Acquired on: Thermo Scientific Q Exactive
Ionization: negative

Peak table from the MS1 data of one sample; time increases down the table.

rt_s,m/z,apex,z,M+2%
906,141.195,1.6e5,-,-
906,203.032,1.3e5,-,-
906,306.198,7.3e4,-,-
906,364.978,7.1e4,-,-
906,183.069,5.6e4,-,-
906,101.010,5.5e4,-,-
907,82.003,1.8e5,-,-
907,551.447,1.7e5,-,-
907,751.982,1.5e5,-,-
907,895.017,6.4e4,-,-
908,860.994,4.1e5,-,-
908,885.963,2.2e5,-,-
908,74.023,1.3e5,-,-
908,209.999,1.7e5,-,-
908,135.045,1.2e5,-,-
909,915.485,4.1e5,-,-
909,822.981,2.6e5,-,-
909,845.966,2.4e5,-,-
909,904.983,2.1e5,-,-
909,104.035,2.0e5,-,-
909,729.974,1.3e5,-,-
909,703.512,6.9e4,-,-
909,633.978,6.3e4,-,-
909,673.027,3.0e5,-,-
909,646.018,1.5e5,-,-
909,493.492,1.2e5,-,-
909,681.960,1.1e5,-,-
909,304.964,8.4e4,-,-
909,387.112,5.4e4,-,-
910,595.491,1.4e5,-,-
910,755.030,6.9e4,-,-
910,669.478,2.9e5,-,-
910,494.994,2.3e5,-,-
910,198.975,1.6e5,-,-
910,180.932,1.2e5,-,-
910,97.026,6.7e4,-,-
910,504.995,6.0e4,-,-
911,710.479,2.9e5,-,-
911,563.514,1.5e5,-,-
911,534.994,1.4e5,-,-
911,710.980,6.0e4,-,-
912,118.041,1.7e5,-,-
912,674.537,1.7e5,-,-
912,123.048,7.8e4,-,-
913,792.482,3.4e5,-,-
913,751.481,3.0e5,-,-
913,636.017,7.0e4,-,-
913,933.528,5.6e4,-,-
913,873.984,4.3e5,-,-
913,534.492,3.2e5,-,-
913,826.516,1.5e5,-,-
913,223.916,1.2e5,-,-
913,98.024,4.5e4,-,-
914,114.936,2.5e5,-,-
914,996.986,2.0e5,-,-
914,717.017,2.0e5,-,-
914,344.813,1.6e5,-,-
914,905.009,3.3e5,-,-
914,280.978,3.1e5,-,-
914,362.981,3.0e5,-,-
914,813.014,1.9e5,-,-
914,956.989,1.2e5,-,-
915,823.006,3.1e5,-,-
915,604.515,2.8e5,-,-
915,471.008,1.8e5,-,-
915,914.984,3.9e5,-,-
915,265.016,2.3e5,-,-
915,949.019,1.6e5,-,-
916,956.486,3.4e5,-,-
916,554.014,2.3e5,-,-
916,676.993,1.6e5,-,-
916,171.139,1.5e5,-,-
916,690.992,8.5e4,-,-
916,884.956,6.4e4,-,-
916,80.925,4.3e4,-,-
917,374.005,1.8e5,-,-
917,961.001,1.2e5,-,-
917,605.016,1.5e5,-,-
917,769.524,1.4e5,-,-
917,608.990,7.1e4,-,-
918,699.000,4.2e5,-,-
918,576.997,2.6e5,-,-
918,429.023,2.4e5,-,-
918,305.854,1.8e5,-,-
918,933.528,8.3e4,-,-
918,304.945,7.0e4,-,-
918,425.004,6.8e4,-,-
918,933.027,3.5e5,-,-
918,554.489,2.1e5,-,-
918,472.003,2.1e5,-,-
918,82.003,2.0e5,-,-
918,92.034,1.8e5,-,-
918,587.475,1.7e5,-,-
918,728.521,7.8e4,-,-
918,105.989,7.4e4,-,-
919,141.047,3.0e5,-,-
919,526.987,1.5e5,-,-
919,305.100,6.7e4,-,-
919,97.026,5.1e4,-,-
919,347.019,3.4e5,-,-
919,616.997,2.6e5,-,-
919,209.999,1.5e5,-,-
920,563.012,4.2e5,-,-
920,621.007,2.0e5,-,-
920,125.993,1.5e5,-,-
920,212.090,8.6e4,-,-
920,675.023,7.2e4,-,-
920,343.001,7.0e4,-,-
920,140.985,3.2e5,-,-
920,141.048,2.9e5,-,-
920,140.009,1.9e5,-,-
920,140.978,1.6e5,-,-
920,140.981,1.6e5,-,-
920,97.026,7.1e4,-,-
920,386.940,6.3e4,-,-
921,226.027,1.9e5,-,-
922,635.991,3.4e5,-,-
922,387.784,1.8e5,-,-
922,927.968,1.7e5,-,-
923,955.985,4.5e5,-,-
923,851.025,4.3e5,-,-
923,933.026,4.2e5,-,-
923,662.010,3.1e5,-,-
923,659.001,3.0e5,-,-
923,792.483,2.9e5,-,-
923,504.995,9.2e4,-,-
923,456.008,6.4e4,-,-
923,118.969,3.8e5,-,-
923,762.960,3.7e5,-,-
923,646.018,2.8e5,-,-
923,157.011,2.2e5,-,-
923,306.196,1.9e5,-,-
923,783.025,8.3e4,-,-
923,874.986,8.1e4,-,-
924,450.979,3.0e5,-,-
924,904.983,2.3e5,-,-
924,93.476,4.8e4,-,-
924,362.981,3.6e5,-,-
924,800.048,2.0e5,-,-
924,456.017,8.3e4,-,-
925,751.481,3.4e5,-,-
925,718.046,2.9e5,-,-
925,669.477,2.8e5,-,-
925,374.005,2.0e5,-,-
925,728.522,1.7e5,-,-
926,687.019,4.5e5,-,-
926,632.524,3.5e5,-,-
926,822.981,2.6e5,-,-
926,703.512,7.2e4,-,-
926,823.006,3.9e5,-,-
927,633.538,3.5e5,-,-
927,674.538,3.1e5,-,-
927,837.996,1.8e5,-,-
927,388.272,1.7e5,-,-
927,882.051,7.9e4,-,-
927,537.016,4.2e5,1,-
927,699.000,4.0e5,-,-
927,703.010,3.8e5,-,-
927,803.961,2.7e5,-,-
927,833.483,2.3e5,-,-
927,921.547,2.3e5,-,-
927,412.991,2.3e5,-,-
927,908.017,2.2e5,-,-
927,798.544,2.0e5,-,-
927,880.548,1.9e5,-,-
928,144.024,4.3e5,-,-
928,472.036,3.9e5,-,-
928,203.032,1.7e5,-,-
928,305.100,7.3e4,-,-
928,72.321,4.6e4,-,-
928,636.043,4.0e5,-,-
928,619.019,2.9e5,-,-
928,691.185,2.1e5,-,-
928,387.787,1.9e5,-,-
928,511.025,1.8e5,-,-
928,292.010,1.7e5,-,-
928,118.041,1.0e5,-,-
928,867.519,9.4e4,-,-
928,792.984,9.3e4,-,-
929,785.014,4.7e5,2,-
929,963.051,3.8e5,-,-
929,225.026,3.6e5,-,-
929,985.508,3.5e5,-,-
929,616.997,3.3e5,-,-
929,429.022,2.6e5,-,-
929,605.016,2.4e5,-,-
929,915.485,2.3e5,-,-
929,810.526,1.7e5,-,-
929,138.019,1.6e5,-,-
929,662.510,9.5e4,-,-
929,374.013,1.9e5,-,-
929,838.499,1.7e5,-,-
929,140.009,1.3e5,-,-
929,942.996,8.4e4,-,-
929,990.020,8.4e4,-,-
929,456.009,7.1e4,-,-
929,70.358,4.8e4,-,-
930,646.018,3.6e5,-,-
930,82.003,3.0e5,-,-
930,920.499,1.3e5,-,-
930,125.993,7.5e4,-,-
931,826.015,3.5e5,2,-
931,362.981,2.8e5,-,-
931,714.426,2.1e5,-,-
931,105.038,2.1e5,-,-
931,797.755,8.2e4,-,-
931,98.975,5.6e4,-,-
931,974.028,3.8e5,-,-
931,633.546,3.1e5,-,-
931,124.001,3.1e5,-,-
931,632.532,2.7e5,-,-
931,867.017,2.7e5,-,-
931,155.032,2.3e5,-,-
931,715.651,2.1e5,-,-
931,141.050,2.0e5,-,-
931,927.967,1.8e5,-,-
931,874.985,1.6e5,-,-
931,223.058,9.1e4,-,-
931,621.008,8.9e4,-,-
932,781.003,3.1e5,-,-
932,715.643,2.0e5,-,-
932,987.012,2.0e5,-,-
932,209.999,2.0e5,-,-
932,577.547,1.7e5,-,-
932,129.055,7.7e4,-,-
932,646.519,7.3e4,-,-
932,444.984,2.3e5,-,-
932,714.432,1.8e5,-,-
932,100.010,1.4e5,-,-
933,897.496,3.7e5,-,-
933,141.048,2.9e5,-,-
933,140.986,2.4e5,-,-
933,305.856,2.1e5,-,-
933,305.083,1.9e5,-,-
933,97.026,9.4e4,-,-
933,85.595,8.1e4,-,-
933,72.072,5.5e4,-,-
933,70.320,4.6e4,-,-
933,141.041,4.3e5,-,-
933,592.027,3.5e5,-,-
933,347.019,2.9e5,-,-
933,158.939,2.8e5,-,-
933,140.989,2.1e5,-,-
933,701.022,1.7e5,-,-
933,728.522,9.5e4,-,-
934,731.011,3.6e5,-,-
934,792.482,2.9e5,-,-
934,813.015,2.5e5,-,-
934,956.487,2.2e5,-,-
934,949.518,2.0e5,-,-
934,388.274,1.8e5,-,-
934,141.052,1.8e5,-,-
934,387.113,1.6e5,-,-
934,427.299,6.8e4,-,-
934,744.012,2.7e5,-,-
934,304.964,1.4e5,-,-
934,222.981,1.3e5,-,-
934,918.978,7.9e4,-,-
934,568.009,7.3e4,-,-
935,115.040,3.5e5,-,-
935,616.997,3.0e5,-,-
935,576.998,2.9e5,-,-
935,919.999,2.2e5,-,-
935,511.025,1.9e5,-,-
935,717.017,1.9e5,-,-
935,800.048,1.9e5,-,-
935,845.966,1.6e5,-,-
935,404.003,1.5e5,-,-
935,996.986,1.4e5,-,-
935,636.018,1.1e5,-,-
935,292.003,8.5e4,-,-
935,786.016,8.0e4,-,-
935,113.993,7.2e4,-,-
936,873.983,4.3e5,2,-
936,471.008,1.9e5,-,-
936,472.003,2.5e5,-,-
936,803.961,1.4e5,-,-
936,710.980,9.2e4,-,-
937,534.493,3.0e5,-,-
937,512.986,2.9e5,-,-
937,669.478,2.8e5,-,-
937,822.981,2.6e5,-,-
937,442.992,1.8e5,-,-
937,149.055,1.7e5,-,-
937,967.965,1.2e5,-,-
937,524.995,5.9e4,-,-
937,82.003,1.8e5,-,-
937,885.962,1.7e5,-,-
937,688.972,1.3e5,-,-
937,639.955,1.2e5,-,-
937,263.148,1.1e5,-,-
938,606.970,2.9e5,-,-
938,545.971,2.6e5,-,-
938,635.991,2.2e5,-,-
938,628.476,1.9e5,-,-
938,595.491,1.8e5,-,-
938,375.178,1.8e5,-,-
938,265.016,1.8e5,-,-
938,352.212,1.7e5,-,-
938,140.009,1.7e5,-,-
938,647.971,1.6e5,-,-
938,590.966,1.6e5,-,-
938,141.195,1.6e5,-,-
938,412.991,1.6e5,-,-
938,884.955,1.5e5,-,-
938,186.038,1.5e5,-,-
938,587.475,1.5e5,-,-
938,792.983,1.5e5,-,-
938,183.013,1.4e5,-,-
938,181.087,1.3e5,-,-
938,345.220,1.2e5,-,-
938,676.993,1.1e5,-,-
938,554.005,1.1e5,-,-
938,546.473,6.1e4,-,-
938,318.068,5.0e4,-,-
938,762.960,4.3e5,1,-
938,141.965,4.3e5,-,-
938,598.954,3.3e5,-,-
938,658.975,3.3e5,-,-
938,740.978,2.6e5,-,-
938,504.970,2.3e5,-,-
938,721.959,1.7e5,-,-
938,360.989,1.6e5,-,-
938,576.972,1.5e5,-,-
938,158.989,1.4e5,-,-
938,802.952,1.4e5,-,-
938,224.999,1.4e5,-,-
938,140.981,1.3e5,-,-
938,770.974,1.3e5,-,-
938,565.968,1.3e5,-,-
938,212.090,1.2e5,-,-
938,554.489,1.1e5,-,-
938,396.971,1.0e5,-,-
938,267.090,9.8e4,-,-
938,140.837,8.8e4,-,-
938,141.090,8.2e4,-,-
938,774.942,4.6e4,-,-
939,201.020,2.0e5,-,-
939,180.931,1.3e5,-,-
939,141.047,1.3e5,-,-
939,141.056,9.2e4,-,-
939,203.032,8.7e4,-,-
939,140.838,8.4e4,-,-
940,141.041,3.6e5,-,-
940,140.992,3.5e5,-,-
940,238.994,2.3e5,-,-
940,516.951,1.9e5,-,-
940,141.048,1.8e5,-,-
940,215.015,1.0e5,-,-
940,76.970,1.0e5,-,-
940,263.150,6.7e4,-,-
940,786.921,5.0e4,-,-
940,166.983,4.4e5,-,-
940,120.016,4.3e5,-,-
940,180.037,3.5e5,-,-
940,197.048,2.8e5,-,-
940,114.936,2.2e5,-,-
940,185.076,2.0e5,-,-
940,236.065,2.0e5,-,-
940,343.001,1.7e5,-,-
940,557.953,1.3e5,-,-
940,265.074,1.3e5,-,-
940,494.969,1.1e5,-,-
940,720.950,1.0e5,-,-
940,524.966,9.5e4,-,-
940,123.048,8.6e4,-,-
940,483.965,7.6e4,-,-
940,508.963,7.5e4,-,-
940,245.097,6.7e4,-,-
940,258.047,4.3e4,-,-
940,264.007,4.3e4,-,-
941,118.051,1.9e5,-,-
941,247.984,1.8e5,-,-
941,227.005,1.2e5,-,-
941,137.027,1.1e5,-,-
941,196.073,8.7e4,-,-
941,74.023,8.6e4,-,-
941,140.009,8.4e4,-,-
941,365.031,6.3e4,-,-
941,138.987,6.3e4,-,-
941,141.040,1.9e5,-,-
941,117.001,8.1e4,-,-
941,704.918,7.1e4,-,-
941,131.044,5.6e4,-,-
941,143.071,5.4e4,-,-
941,135.945,4.3e4,-,-
942,185.076,1.3e5,-,-
942,118.041,1.2e5,-,-
942,99.037,1.1e5,-,-
942,278.986,1.0e5,-,-
942,638.947,9.6e4,-,-
942,451.983,7.1e4,-,-
942,340.990,5.4e4,-,-
942,114.936,3.8e5,-,-
942,104.035,1.5e5,-,-
942,131.090,1.2e5,-,-
942,235.181,1.1e5,-,-
942,248.985,6.0e4,-,-
942,225.169,5.6e4,-,-
942,136.052,5.5e4,-,-
